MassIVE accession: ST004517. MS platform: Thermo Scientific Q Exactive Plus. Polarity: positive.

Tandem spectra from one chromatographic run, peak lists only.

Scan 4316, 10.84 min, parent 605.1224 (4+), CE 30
166.0865 9
175.0964 11
177.1121 100
193.0498 29
199.1251 30
207.6389 8
221.1383 47
229.6521 13
235.1178 9
237.0759 87
243.1514 23
251.6647 17
258.6549 9
265.1638 13
273.6783 19
280.6672 9
281.1029 19
283.1758 12
289.1547 16
301.1554 10
740.4641 9
974.5770 11

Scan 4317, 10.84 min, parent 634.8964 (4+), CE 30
175.0963 7
177.1120 62
193.0495 30
199.1251 27
199.6269 5
207.6385 7
221.1385 41
221.6397 7
229.6518 12
237.0758 100
238.0791 14
243.1518 14
251.6643 12
265.1646 11
270.8408 6
273.6779 9
281.1020 12
283.1751 7
285.5158 7
309.1911 6
327.2007 5
353.2176 5

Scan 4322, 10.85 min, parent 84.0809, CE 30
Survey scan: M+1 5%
56.0501 52
84.0810 100

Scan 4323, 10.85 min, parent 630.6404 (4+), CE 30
175.0965 14
177.1123 100
190.1203 8
193.0500 10
199.1254 38
207.6391 14
221.1388 66
221.6403 8
229.6517 19
237.0757 11
243.1518 30
251.6646 19
265.1651 17
270.8406 10
273.6782 15
283.1752 12
285.5161 12
295.6922 11
309.1906 9
314.8669 9
325.1290 10
627.1364 10

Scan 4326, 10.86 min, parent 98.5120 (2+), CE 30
50.4806 7
50.6191 6
53.0393 9
55.0549 14
57.9354 11
69.3259 8
70.0657 12
72.9377 12
75.2569 7
79.0546 26
81.0701 100
87.0041 20
90.9476 11
98.5123 10
113.9635 16
116.9939 8
118.4154 9
118.4914 7
131.9746 12
141.7805 7

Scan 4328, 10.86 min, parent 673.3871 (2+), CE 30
110.0363 21
117.0910 3
133.0859 37
149.0235 20
177.1123 12
193.0497 72
194.0529 4
221.1391 4
229.6519 3
237.0760 100
238.0793 8
251.6648 4
281.1023 8
325.1284 5
369.1554 5
655.8701 4
664.8757 13
665.3777 6
673.3884 23
1092.6743 7

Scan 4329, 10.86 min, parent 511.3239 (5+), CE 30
177.1123 100
178.1153 10
190.1198 7
199.1255 41
199.6269 8
207.6393 13
221.1386 60
221.6404 7
229.6520 24
243.1519 24
243.6529 9
251.6652 20
252.1656 8
265.1653 18
273.6786 13
283.1751 13
285.5143 13
295.6914 8
309.1915 7
353.2168 7
371.2288 7
503.3089 6

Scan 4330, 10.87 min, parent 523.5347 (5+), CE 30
199.1254 65
199.6274 14
207.6391 16
221.1388 100
221.6403 16
229.6517 27
243.1518 39
251.6648 27
265.1646 23
273.6778 25
283.1752 20
285.5166 18
295.6917 16
300.1911 16
309.1914 17
314.8673 14
317.7050 17
516.7234 19
516.9256 28
517.1255 22
591.3656 14
635.3930 16

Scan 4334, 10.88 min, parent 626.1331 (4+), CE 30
175.0963 15
177.1123 100
178.1157 5
199.1254 36
207.6399 7
212.1328 4
219.1236 9
221.1389 56
221.6405 11
229.6514 9
239.1490 4
243.1523 23
251.6646 8
265.1652 22
273.6779 8
283.1747 10
309.1904 7
327.2012 8
353.2170 5
371.2286 4
768.5205 4
916.5526 4

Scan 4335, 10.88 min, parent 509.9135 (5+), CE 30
175.0972 9
177.1123 100
177.6139 6
178.1160 7
190.1201 9
199.1254 43
199.6269 8
212.1337 6
221.1387 58
221.6409 10
229.6522 8
243.1519 22
243.6535 6
251.6652 5
265.1649 14
283.1754 12
309.1923 5
327.2009 9
353.2174 5
371.2280 8
415.2533 7
503.3063 5

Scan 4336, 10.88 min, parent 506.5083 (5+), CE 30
175.0970 4
177.1123 52
178.1158 3
190.1202 4
199.1253 21
199.6269 4
207.0655 100
208.0689 11
221.1388 25
221.6405 5
243.1519 8
265.1650 6
283.1757 6
327.2023 4
371.2269 3
415.2536 4
489.2335 19
490.2366 6

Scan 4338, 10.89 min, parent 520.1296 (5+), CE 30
190.1199 14
199.1252 78
199.6265 14
207.6387 19
221.1387 100
221.6407 17
229.6520 44
243.1520 50
243.6528 14
251.6650 39
265.1649 35
270.8401 21
273.6780 27
283.1748 20
285.5151 17
295.6909 17
300.1910 15
309.1890 13
314.8679 17
327.2019 13
353.2189 13
591.3643 13

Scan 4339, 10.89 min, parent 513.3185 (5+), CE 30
177.1121 100
190.1201 9
199.1252 49
199.6269 10
207.6390 7
221.1385 66
221.6406 11
229.6517 11
243.1515 34
243.6539 11
251.6645 15
265.1642 23
270.8391 7
273.6790 8
283.1742 12
285.5150 7
287.1774 6
309.1902 7
327.2017 10
353.2173 6
371.2275 8
415.2549 8

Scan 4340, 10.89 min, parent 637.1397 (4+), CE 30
175.0967 12
177.1122 100
177.6136 8
190.1202 8
193.0494 24
199.1252 50
199.6268 7
221.1386 67
221.6402 13
229.6520 10
237.0759 61
238.0793 19
243.1517 34
251.6650 11
265.1648 21
270.8403 9
281.1017 10
283.1748 12
309.1906 8
327.2008 9
628.3411 8
1019.6074 9

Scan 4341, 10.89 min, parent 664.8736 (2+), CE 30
102.0675 6
110.0362 22
117.0909 5
124.0806 3
131.0702 4
133.0858 53
149.0234 14
177.1121 22
193.0495 36
199.1253 4
207.6388 4
221.1385 10
229.6516 5
237.0758 100
238.0790 8
243.1514 5
251.6641 3
281.1022 10
325.1279 5
369.1550 4
1092.6746 6

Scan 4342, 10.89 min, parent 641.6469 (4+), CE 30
177.1122 100
193.0493 18
199.1253 41
207.6386 13
221.1386 64
221.6397 9
229.6522 19
237.0759 31
243.1512 27
251.6645 23
256.1646 7
265.1641 17
270.8403 11
273.6773 14
283.1750 13
285.5154 14
300.1921 8
309.1917 11
314.8666 9
327.2009 8
353.2181 10
638.1434 16

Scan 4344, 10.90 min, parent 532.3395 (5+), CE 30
199.1253 68
199.6271 17
207.6387 16
221.1386 100
221.6400 19
229.6518 27
243.1515 34
251.6647 26
265.1641 25
273.6777 15
283.1743 15
285.5164 17
295.6910 16
300.1907 20
314.8661 13
327.2013 13
353.2172 13
525.5289 21
525.7300 28
525.9287 16
526.1298 14
608.3865 13

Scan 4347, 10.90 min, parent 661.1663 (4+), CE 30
199.1253 50
207.6390 22
221.1387 93
229.6520 34
243.1517 35
251.6650 36
265.1648 21
273.6781 28
283.1741 19
285.5161 22
295.6912 19
317.7049 19
320.5423 15
652.6554 27
652.9010 17
656.6613 68
656.9119 100
657.1611 49
657.4106 31
661.1691 69
787.4936 17
802.1722 18

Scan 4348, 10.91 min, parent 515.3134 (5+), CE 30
177.1122 100
177.6139 6
178.1159 7
190.1200 10
199.1254 40
199.6270 9
219.1234 4
221.1387 50
221.6403 10
243.1515 20
243.6526 4
265.1648 13
283.1752 14
309.1920 5
327.2014 8
371.2282 7
415.2543 9
459.2806 5
503.3064 4
547.3343 5
591.3602 4
635.3881 4

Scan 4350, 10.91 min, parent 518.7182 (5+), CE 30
178.1157 13
190.1199 16
199.1254 68
199.6265 13
207.6390 8
221.1388 100
221.6402 17
229.6519 16
243.1517 54
250.4891 9
265.1646 30
273.6779 8
283.1755 21
299.0622 8
309.1896 9
327.2014 14
353.2170 10
371.2269 12
415.2544 9
459.2831 10
503.3069 8
591.3575 9

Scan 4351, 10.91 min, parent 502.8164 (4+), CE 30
146.0936 19
155.0992 14
164.1047 9
168.1069 10
175.0966 12
177.1123 100
199.1254 37
205.1070 13
207.6390 11
221.1389 50
221.6386 11
229.6517 19
243.1521 19
243.6507 11
265.1644 14
265.6635 22
273.6789 9
283.1751 16
285.5149 9
287.6758 12
635.3912 12
679.4188 9

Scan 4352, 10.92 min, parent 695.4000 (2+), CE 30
102.0676 3
110.0363 21
117.0912 3
131.0700 3
133.0859 39
149.0235 23
177.1122 12
193.0497 84
194.0532 6
221.1384 5
229.6521 4
237.0760 100
238.0794 9
251.6648 4
281.1023 10
325.1288 7
369.1551 5
677.8849 4
686.8881 14
687.3904 7
695.4018 30
1136.6982 6

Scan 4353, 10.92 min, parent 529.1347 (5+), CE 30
199.1253 68
199.6266 12
207.6387 20
221.1388 100
221.6404 19
229.6521 36
243.1519 49
251.6646 30
252.1661 10
256.1647 13
265.1650 32
270.8399 20
273.6786 21
283.1751 18
285.5167 21
295.6911 17
300.1910 17
309.1909 17
314.8674 11
327.2019 16
353.2191 12
591.3609 10

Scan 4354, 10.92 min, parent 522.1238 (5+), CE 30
190.1205 20
199.1252 68
199.6268 16
207.6387 11
221.1385 100
221.6396 11
229.6518 21
243.1516 51
243.6530 9
251.6645 18
265.1648 34
270.8398 9
273.6784 16
283.1751 16
285.5154 16
287.1776 9
300.1918 8
309.1906 12
327.2023 12
353.2168 10
371.2283 9
503.3078 8

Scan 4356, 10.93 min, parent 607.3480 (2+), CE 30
87.0441 27
88.0232 14
89.0598 100
102.0675 8
103.0389 18
110.0363 96
110.5380 8
131.0701 8
133.0859 71
149.0234 13
177.1120 22
193.0496 29
221.1381 10
237.0760 17
281.1022 30
325.1278 18
347.6850 7
369.1548 12
391.7105 7
413.7235 8
590.3199 8
598.8359 17

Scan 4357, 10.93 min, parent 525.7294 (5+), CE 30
190.1198 15
199.1253 60
207.6388 17
221.1387 100
221.6407 16
229.6521 26
243.1514 39
243.6531 16
251.6644 19
256.1644 12
265.1647 29
270.8398 17
273.6781 17
283.1762 16
285.5165 11
300.1908 14
309.1921 14
327.2005 13
353.2169 9
503.3099 9
591.3622 8
635.3890 9

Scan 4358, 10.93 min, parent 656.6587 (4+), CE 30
193.0495 43
199.1252 41
207.6396 14
221.1385 65
221.6401 12
229.6515 21
237.0760 100
238.0800 13
243.1514 37
251.6649 23
265.1643 22
270.8395 10
273.6781 19
281.1021 57
283.1746 15
285.5153 12
285.8493 10
295.6907 12
309.1911 13
325.1298 19
327.2018 10
353.2171 12

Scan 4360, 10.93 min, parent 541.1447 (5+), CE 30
199.1254 57
207.6391 13
221.1387 100
221.6404 14
229.6521 25
243.1517 32
251.6652 21
265.1646 27
270.8405 11
273.6782 14
283.1747 17
285.5163 14
295.6909 18
317.7048 17
327.2021 12
339.7177 12
353.2172 12
534.3340 17
534.5358 31
534.7355 22
534.9382 13
635.3917 14

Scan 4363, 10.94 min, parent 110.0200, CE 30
66.3734 79
70.4888 77
89.9597 80
91.6247 97
94.0351 86
95.6627 100
98.9601 95

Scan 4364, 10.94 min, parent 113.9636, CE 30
65.0630 11
67.1657 13
67.8974 100
72.5495 12
97.4225 50

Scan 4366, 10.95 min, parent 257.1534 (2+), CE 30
55.0549 17
60.0814 31
67.0548 22
69.0704 25
81.0702 30
85.0286 100
88.0394 35
91.0542 9
93.0699 10
95.0855 26
105.0698 13
107.0491 16
109.1012 13
133.0649 11
144.1020 13
147.5887 31
154.5965 27
161.6045 21
162.1127 54
168.6121 23
296.1858 8
426.2671 10

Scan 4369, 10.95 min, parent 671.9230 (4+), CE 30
193.0497 40
199.1254 59
207.6390 19
221.1388 96
229.6520 48
237.0762 53
243.1514 39
251.6645 38
265.1651 25
273.6785 39
285.5161 21
295.6913 20
663.4143 20
663.6631 23
663.9119 28
667.6684 54
667.9177 100
668.1682 68
668.4203 30
671.9258 53
802.1697 23
831.5220 19

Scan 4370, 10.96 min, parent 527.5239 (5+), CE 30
190.1200 15
199.1255 69
199.6271 15
207.6386 7
221.1387 100
221.6404 18
229.6522 12
239.1488 7
243.1516 46
243.6525 9
251.6650 10
265.1644 32
270.8405 9
273.6774 7
283.1755 17
309.1907 12
327.2020 13
353.2165 9
371.2286 12
415.2545 10
459.2815 8
503.3069 7

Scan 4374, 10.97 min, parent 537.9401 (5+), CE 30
199.1252 72
199.6269 14
207.6382 19
221.1387 100
221.6400 21
229.6519 36
243.1514 45
243.6535 15
251.6648 28
265.1648 30
270.8416 14
273.6767 24
283.1747 21
285.5149 21
295.6913 13
300.1917 14
309.1912 15
317.7050 14
337.2526 20
353.2177 13
483.3230 26
519.3414 18

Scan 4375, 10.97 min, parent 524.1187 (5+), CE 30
190.1199 14
199.1253 69
199.6274 12
205.1070 11
221.1386 100
221.6406 15
229.6519 10
243.1516 35
243.6524 12
265.1650 20
265.6624 10
283.1747 21
327.2012 15
371.2287 13
415.2546 10
520.5723 15
520.8235 14
547.3337 9
591.3633 11
635.3878 14
679.4128 12
723.4409 10

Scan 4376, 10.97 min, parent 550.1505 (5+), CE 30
199.1253 70
207.0654 22
207.6386 17
221.1385 100
221.6405 18
229.6516 31
243.1516 38
251.6646 32
265.1646 27
270.8401 18
273.6777 22
283.1754 18
285.5158 15
295.6913 19
300.1907 17
305.8669 15
314.8670 15
317.7039 20
543.1407 27
543.3412 44
543.5417 37
546.7472 24

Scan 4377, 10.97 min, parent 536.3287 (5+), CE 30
190.1199 17
199.1252 71
199.6265 12
207.6388 8
219.1231 8
221.1385 100
221.6402 19
229.6521 11
243.1515 36
243.6523 11
250.4896 8
251.6647 10
265.1646 32
283.1754 21
285.5169 10
309.1910 14
327.2012 14
353.2166 10
371.2288 14
415.2537 11
459.2798 8
483.3284 10

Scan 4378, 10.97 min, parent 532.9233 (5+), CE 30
190.1201 17
199.1252 91
199.6267 17
207.0651 10
219.1227 8
221.1385 100
221.6400 17
237.0759 9
239.1497 10
243.1515 35
243.6531 8
250.4893 6
265.1646 26
283.1752 23
309.1904 12
327.2015 17
353.2169 7
371.2273 15
415.2542 14
459.2811 11
503.3044 8
635.3860 7

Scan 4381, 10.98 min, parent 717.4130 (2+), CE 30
110.0363 19
133.0859 32
149.0235 15
177.1122 11
193.0496 48
194.0531 3
221.1386 5
229.6520 4
237.0760 100
238.0793 9
281.1021 9
325.1285 6
369.1548 5
699.8949 5
708.9015 13
709.4019 6
717.4149 34
1180.7274 7

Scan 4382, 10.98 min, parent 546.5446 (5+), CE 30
190.1204 13
199.1254 64
207.6399 16
221.1387 100
221.6407 13
229.6521 26
243.1519 37
243.6534 11
251.6646 31
256.1641 13
265.1646 31
270.8403 22
273.6778 22
283.1746 13
285.5165 15
295.6909 16
300.1915 17
309.1916 13
314.8663 13
327.2023 11
353.2181 15
635.3879 10

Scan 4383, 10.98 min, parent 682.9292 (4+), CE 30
199.1253 41
207.6395 16
221.1386 88
229.6517 33
243.1519 36
251.6649 35
265.1648 27
273.6781 24
283.1753 18
285.5167 16
295.6914 22
320.5429 17
674.4152 18
674.6691 22
678.6741 55
678.9248 100
679.1738 55
679.4258 33
679.6769 21
682.9366 41
816.8426 16
831.5201 19

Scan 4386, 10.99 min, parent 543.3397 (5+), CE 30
199.1253 63
199.6275 17
207.6393 18
221.1388 100
221.6405 17
229.6524 29
243.1519 52
251.6647 32
256.1653 17
265.1651 25
270.8398 15
273.6773 18
279.8406 11
283.1756 24
285.5163 20
295.6918 16
300.1906 16
309.1903 17
314.8676 12
327.2017 13
353.2168 15
591.3599 11

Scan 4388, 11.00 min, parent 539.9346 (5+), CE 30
190.1198 17
199.1254 71
199.6272 10
207.6390 21
219.1235 8
221.1387 100
221.6405 19
229.6520 24
243.1511 36
243.6527 14
251.6654 22
256.1631 14
265.1651 32
270.8405 17
273.6776 11
283.1756 23
285.5146 17
300.1929 9
309.1911 15
327.2019 16
353.2173 10
415.2547 11

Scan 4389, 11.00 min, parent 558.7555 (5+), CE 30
199.1252 65
207.6386 16
221.1386 100
221.6404 16
229.6519 33
243.1516 37
251.6648 23
265.1647 29
270.8401 15
273.6775 20
283.1747 18
285.5161 16
295.6911 20
300.1912 21
314.8666 14
317.7045 15
339.7170 15
552.1459 27
552.3467 30
552.5459 16
555.3522 16
555.5521 19

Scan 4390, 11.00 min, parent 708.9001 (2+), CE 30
102.0675 4
110.0362 24
117.0909 4
131.0702 4
133.0858 41
149.0233 13
177.1120 16
193.0495 35
194.0528 3
221.1384 9
229.6519 4
237.0758 100
238.0791 9
243.1513 4
281.1018 12
325.1281 5
369.1541 5
1180.7207 7

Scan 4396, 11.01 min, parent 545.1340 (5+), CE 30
190.1200 16
199.1253 73
199.6269 12
212.1335 8
219.1232 7
221.1385 100
221.6402 14
222.1418 8
229.6517 12
239.1490 7
243.1516 40
243.6537 12
251.6638 10
256.1650 8
265.1643 31
283.1750 17
309.1917 13
327.2015 12
353.2155 8
371.2278 11
415.2539 11
459.2821 8

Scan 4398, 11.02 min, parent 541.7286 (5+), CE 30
190.1199 20
197.6258 7
199.1253 73
199.6268 16
219.1222 7
221.1386 100
221.6402 20
239.1491 7
243.1516 39
243.6532 7
265.1647 33
279.8408 8
283.1753 19
309.1916 13
327.2011 16
353.2179 8
371.2281 13
415.2546 13
459.2809 8
503.3049 9
547.3322 7
635.3879 9

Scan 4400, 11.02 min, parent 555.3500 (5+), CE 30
199.1252 56
207.6390 18
221.1385 100
221.6405 17
229.6516 26
243.1514 42
243.6523 14
251.6647 26
256.1631 12
265.1642 26
270.8398 19
271.1750 11
273.6779 20
283.1751 15
285.5157 18
300.1909 15
309.1909 15
317.7047 13
327.2012 13
339.7161 12
353.2169 13
552.1453 11

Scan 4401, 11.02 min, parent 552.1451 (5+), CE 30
190.1199 11
199.1252 70
199.6268 14
207.0654 17
207.6383 14
221.1385 100
221.6396 14
229.6519 31
243.1514 45
243.6537 11
251.6638 24
265.1646 30
270.8397 20
273.6775 21
283.1755 20
285.5160 16
295.6919 14
300.1912 12
309.1917 15
317.7054 11
327.2002 12
353.2174 13

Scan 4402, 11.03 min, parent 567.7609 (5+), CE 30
199.1253 55
207.6388 20
221.1385 100
221.6402 18
229.6516 29
243.1515 38
251.6645 31
265.1647 27
273.6773 18
283.1750 14
285.5160 17
295.6910 18
300.1910 16
309.1919 15
339.7176 15
560.7533 21
560.9521 58
561.1517 53
564.1578 23
564.3567 45
564.5553 30
564.7549 14

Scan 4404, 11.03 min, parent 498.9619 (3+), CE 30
110.0362 18
124.0806 5
133.0858 46
149.0234 34
177.1121 19
193.0495 94
194.0532 8
199.1253 6
221.1385 9
229.6520 4
237.0759 100
238.0791 11
251.6654 5
281.1025 7
325.1290 4
612.8812 5
613.3847 4
621.3922 5
634.8945 6
643.4062 8
739.4277 8
739.9282 7

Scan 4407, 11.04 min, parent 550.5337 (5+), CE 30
190.1199 15
197.6258 6
199.1252 68
199.6268 13
207.0654 100
208.0684 10
219.1225 6
221.1385 83
221.6404 12
239.1493 6
243.1517 28
243.6537 6
265.1645 23
283.1751 18
309.1904 8
327.2021 14
353.2170 6
371.2277 12
415.2537 11
459.2808 7
533.2598 22
591.3586 6

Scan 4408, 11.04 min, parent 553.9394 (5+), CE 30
190.1200 17
199.1252 71
199.6269 12
207.6382 9
212.1334 7
219.1228 8
221.1386 100
221.6403 19
229.6515 15
243.1516 43
243.6533 11
250.4893 7
251.6638 9
265.1646 35
270.8402 9
283.1750 19
309.1919 12
327.2010 14
353.2177 7
371.2268 9
415.2535 9
635.3911 7

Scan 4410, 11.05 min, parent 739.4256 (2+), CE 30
110.0362 19
133.0859 31
149.0235 16
177.1122 11
193.0496 40
221.1387 4
229.6516 4
237.0758 100
238.0792 9
251.6648 3
281.1021 10
325.1282 6
369.1544 6
721.9094 5
730.9147 11
731.4157 7
739.4274 36
1224.7504 6

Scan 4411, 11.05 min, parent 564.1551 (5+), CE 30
199.1253 74
199.6273 14
207.6391 12
221.1387 100
221.6400 14
229.6525 34
243.1516 43
251.6648 28
256.1649 14
265.1646 29
270.8399 26
273.6779 24
283.1750 19
285.5153 18
295.6913 19
300.1912 16
309.1909 17
314.8667 11
327.2012 11
335.2160 11
339.7180 11
353.2174 11

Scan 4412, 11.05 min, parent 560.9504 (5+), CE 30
199.1254 60
199.6271 13
207.6387 23
221.1387 100
221.6407 11
229.6519 27
243.1519 41
243.6536 11
251.6649 25
256.1647 13
265.1650 30
270.8402 10
273.6778 15
283.1752 19
285.5165 11
295.6904 13
309.1914 11
314.8667 11
353.2167 12
558.1479 12
558.3493 15
679.4131 12

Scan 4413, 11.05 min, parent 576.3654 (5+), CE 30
199.1254 64
207.6385 16
221.1388 100
221.6405 13
229.6521 28
243.1518 33
251.6649 25
265.1644 20
273.6783 20
283.1752 18
285.5158 15
309.1916 15
317.7047 15
320.5425 13
569.5583 21
569.7573 34
569.9573 35
570.1556 13
572.9623 20
573.1617 29
573.3624 21
679.4220 14

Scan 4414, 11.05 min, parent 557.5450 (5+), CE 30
199.1253 69
199.6274 13
207.6390 11
221.1387 100
221.6407 18
229.6517 21
243.1519 50
243.6534 17
251.6659 22
256.1655 11
265.1651 34
270.8403 15
273.6773 16
283.1749 20
285.5165 14
287.1783 9
300.1918 13
309.1915 11
327.2020 9
353.2174 11
371.2278 11
679.4193 9

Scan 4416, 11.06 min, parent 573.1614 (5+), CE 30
199.1254 67
207.6385 17
219.1230 11
221.1387 100
221.6402 16
229.6518 31
243.1516 43
251.6650 32
265.1648 30
270.8394 15
273.6779 20
283.1757 19
285.5161 18
295.6915 15
300.1910 17
309.1910 13
314.8668 15
317.7044 19
320.5441 13
353.2177 15
679.4198 12
723.4368 12

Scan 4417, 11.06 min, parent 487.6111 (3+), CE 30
102.0673 11
103.0390 3
110.0362 21
117.0911 4
124.0806 5
131.0703 5
133.0859 50
149.0235 33
155.0990 7
175.0964 3
177.1121 29
193.0496 75
194.0531 8
198.0886 4
199.1254 11
221.1382 13
237.0760 100
238.0788 10
243.1516 6
251.6648 4
281.1020 6
325.1280 4

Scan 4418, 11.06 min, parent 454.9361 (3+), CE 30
110.0363 100
110.5379 12
133.0859 39
149.0236 10
176.0758 8
177.1123 15
193.0497 19
198.0886 5
221.1388 6
237.0758 11
251.1202 8
273.1336 17
273.6352 4
281.1020 17
295.1469 12
295.6489 4
317.1597 7
325.1288 17
369.1549 13
413.1812 8
443.5879 4
443.9218 5

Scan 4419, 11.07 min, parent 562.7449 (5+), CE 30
199.1253 67
199.6273 16
207.6385 7
221.1387 100
221.6402 13
229.6521 12
237.0764 9
239.1484 7
243.1517 50
243.6543 9
251.6644 8
256.1639 8
265.1649 34
270.8412 8
283.1751 19
309.1911 13
327.2016 12
353.2179 9
371.2281 10
415.2549 11
459.2811 7
503.3081 7

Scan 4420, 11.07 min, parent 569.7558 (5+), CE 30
199.1254 69
199.6266 12
207.6390 15
221.1389 100
221.6405 14
229.6522 28
243.1517 43
243.6524 11
251.6649 23
256.1645 11
265.1652 41
270.8409 20
273.6781 21
283.1758 17
285.5154 21
295.6915 16
300.1914 19
309.1907 14
317.7043 13
327.2007 13
353.2181 11
567.1523 10
